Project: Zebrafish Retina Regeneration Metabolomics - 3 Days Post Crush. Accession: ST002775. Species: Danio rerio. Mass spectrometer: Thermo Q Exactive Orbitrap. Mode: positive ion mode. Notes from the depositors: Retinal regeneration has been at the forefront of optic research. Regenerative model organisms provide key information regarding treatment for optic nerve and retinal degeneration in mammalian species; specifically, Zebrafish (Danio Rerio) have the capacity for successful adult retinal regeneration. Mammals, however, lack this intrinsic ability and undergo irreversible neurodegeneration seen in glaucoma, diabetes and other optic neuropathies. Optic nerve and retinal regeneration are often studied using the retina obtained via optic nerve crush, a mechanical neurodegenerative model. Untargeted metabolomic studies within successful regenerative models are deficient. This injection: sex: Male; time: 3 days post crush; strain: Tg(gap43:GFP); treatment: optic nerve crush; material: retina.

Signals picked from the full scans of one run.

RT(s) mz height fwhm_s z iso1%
412 270.145 2.9e5 20 - -
412 322.107 2.6e5 5 - -
412 142.098 2.5e5 9 - -
412 358.118 2.3e5 5 - -
412 227.103 2.1e5 22 - -
412 269.077 1.9e5 5 - -
412 250.086 1.7e5 4 - -
413 153.102 2.8e6 5 1 8
413 283.140 2.3e6 6 1 13
413 584.205 5.9e5 5 - -
413 218.150 4.3e5 5 - -
413 402.246 1.8e5 4 - -
414 200.049 1.8e6 18 1 8
414 260.197 1.7e6 5 1 11
414 136.062 1.6e6 10 - -
414 203.061 1.2e6 10 1 8
414 695.133 9.6e5 7 1 22
414 349.067 7.0e5 12 - -
414 306.167 6.2e5 23 1 15
414 219.097 6.0e5 5 1 23
414 128.040 6.0e5 10 - -
414 127.032 5.0e5 12 - -
414 185.038 3.4e5 9 - -
414 433.204 2.9e5 4 - -
414 323.181 2.9e5 4 - -
414 141.048 2.9e5 10 - -
414 739.097 2.1e5 6 - -
414 539.087 1.9e5 6 - -
415 370.052 3.3e6 9 1 11
415 229.129 1.1e6 7 1 11
415 717.115 9.2e5 7 1 20
415 269.161 8.1e5 6 1 17
415 244.129 7.4e5 6 - -
415 201.087 7.0e5 8 - -
415 202.060 6.5e5 4 - -
415 392.034 4.4e5 8 - -
415 251.139 3.7e5 7 - -
415 369.188 2.6e5 4 - -
415 156.059 2.1e5 14 - -
416 219.098 1.8e6 4 1 8
416 202.059 8.3e5 6 - -
416 204.098 7.2e5 7 - -
416 348.081 3.0e5 12 - -
416 241.079 2.6e5 4 - -
416 237.207 2.1e5 7 - -
416 139.015 1.9e5 6 - -
416 348.079 1.9e5 12 - -
417 542.066 9.2e5 5 - -
417 220.071 3.7e5 6 - -
417 294.181 2.8e5 5 - -
417 172.144 2.6e5 9 - -
417 220.081 1.7e5 7 - -
418 195.003 1.8e6 12 - -
418 261.144 6.8e5 5 - -
418 216.985 4.4e5 6 - -
418 347.025 4.1e5 5 - -
418 97.029 3.5e5 14 - -
418 564.048 3.1e5 5 - -
418 388.998 2.6e5 5 - -
418 344.091 2.4e5 4 - -
418 345.035 1.9e5 8 - -
418 694.088 1.8e5 5 - -
419 98.985 1.6e6 14 - -
419 325.043 9.7e5 10 1 8
419 388.194 6.1e5 4 - -
419 236.149 5.0e5 5 - -
419 808.405 3.1e5 5 - -
419 300.155 3.0e5 9 - -
419 372.190 2.4e5 8 - -
420 404.706 7.4e5 5 2 26
420 186.087 7.0e5 5 - -
420 293.170 5.5e5 4 - -
420 446.224 3.3e5 4 - -
420 349.172 2.9e5 5 - -
420 301.114 2.6e5 5 - -
420 333.177 2.2e5 4 - -
420 268.140 2.2e5 12 - -
420 407.229 2.2e5 7 - -
420 123.079 1.8e5 6 - -
421 179.048 1.8e6 7 1 5
421 312.116 1.0e6 6 - -
421 251.069 8.8e5 7 1 11
421 346.047 5.6e5 6 - -
421 233.059 5.0e5 8 - -
421 309.088 4.8e5 7 - -
421 76.022 3.7e5 6 - -
421 309.090 3.7e5 7 - -
421 524.068 3.1e5 7 - -
421 677.136 2.9e5 5 - -
421 366.135 2.4e5 9 - -
421 699.118 2.1e5 5 - -
421 341.182 1.5e5 19 - -
421 77.022 1.5e5 7 - -
423 249.108 8.5e5 6 1 7
423 216.080 4.7e5 20 - -
423 352.055 3.4e5 8 - -
423 223.108 3.0e5 5 - -
423 255.145 2.4e5 13 - -
423 162.022 2.2e5 8 - -
423 615.175 2.0e5 5 - -
423 659.138 1.5e5 4 - -
424 172.072 2.4e6 10 1 7
424 248.124 1.8e6 5 1 9
424 230.113 5.0e5 6 - -
424 308.099 2.8e5 7 - -
424 242.106 2.5e5 5 - -
424 440.177 2.4e5 5 - -
425 194.102 2.8e5 29 - -
426 218.113 1.9e6 5 1 10
426 365.218 6.0e5 5 1 22
426 389.178 4.1e5 4 - -
426 656.138 3.7e5 5 - -
426 228.171 3.2e5 6 - -
426 305.228 2.7e5 7 - -
426 170.100 2.3e5 24 - -
426 678.120 2.0e5 4 - -
426 189.087 1.9e5 6 - -
427 207.098 1.8e6 6 1 8
427 696.117 3.6e5 7 1 25
427 261.144 3.2e5 5 - -
427 718.099 2.0e5 7 - -
427 409.219 1.9e5 5 - -
427 325.106 1.6e5 8 - -
428 137.046 3.6e6 10 1 6
428 371.036 2.2e6 12 1 12
428 270.100 2.0e6 7 1 11
428 288.065 8.7e5 9 1 10
428 697.101 5.3e5 7 1 26
428 719.083 3.7e5 7 1 26
428 543.050 1.9e5 7 - -
428 319.140 1.6e5 8 - -
429 205.082 6.0e5 6 - -
429 338.182 5.7e5 6 1 16
429 568.185 5.2e5 4 - -
429 180.087 3.7e5 14 - -
429 204.098 3.7e5 9 - -
429 565.032 1.9e5 7 - -
429 227.064 1.5e5 8 - -
429 741.065 1.5e5 7 - -
430 265.085 2.4e6 6 1 9
430 247.129 7.8e5 4 - -
430 219.098 5.4e5 8 - -
430 231.098 4.6e5 6 - -
430 270.108 3.6e5 5 - -
430 490.995 2.5e5 13 - -
430 384.150 1.8e5 4 - -
430 287.067 1.7e5 7 - -
431 169.097 2.2e6 40 - -
431 163.071 7.5e5 5 - -
431 238.038 3.2e5 8 - -
431 260.197 3.2e5 6 - -
431 393.018 2.4e5 13 - -
431 281.161 1.8e5 6 - -
431 237.090 1.5e5 8 - -
432 255.064 6.8e5 5 - -
432 234.108 6.5e5 8 - -
432 229.118 5.7e5 8 - -
432 147.022 2.7e5 22 - -
432 277.046 2.3e5 5 - -
432 287.117 2.0e5 6 - -
432 266.123 1.5e5 9 - -
433 320.698 2.6e5 6 2 30
433 306.159 2.4e5 6 - -
433 226.084 1.8e5 7 - -
434 276.119 2.4e6 5 1 10
434 347.145 9.2e5 4 - -
434 441.155 4.0e5 6 - -
434 186.112 3.6e5 6 - -
434 283.140 3.4e5 8 - -
434 316.176 2.6e5 7 - -
434 252.144 2.5e5 6 - -
434 219.170 2.2e5 5 - -
434 164.930 2.0e5 9 - -
435 277.103 1.7e6 5 - -
435 290.080 1.3e6 5 1 12
435 259.092 8.8e5 4 - -
435 361.172 6.3e5 5 - -
435 253.008 5.8e5 7 - -
435 252.108 5.0e5 6 - -
435 134.027 4.7e5 22 - -
435 257.113 3.8e5 5 - -
435 274.990 2.5e5 8 - -
435 299.085 2.0e5 4 - -
436 142.948 1.3e6 10 - -
436 235.092 7.9e5 4 - -
436 187.071 5.4e5 4 - -
436 262.907 4.0e5 9 - -
436 106.050 1.6e5 18 - -
436 192.032 1.5e5 35 - -
437 104.107 2.8e6 3 1 15
437 191.066 3.6e5 5 - -
437 184.986 1.8e5 27 - -
437 143.959 1.7e5 16 - -
439 515.213 3.5e6 4 1 17
439 259.107 2.4e6 6 - -
439 125.000 2.3e6 5 - -
439 98.985 9.2e5 10 - -
439 400.051 6.7e5 5 - -
439 71.074 5.5e5 5 - -
439 296.066 4.2e5 5 - -
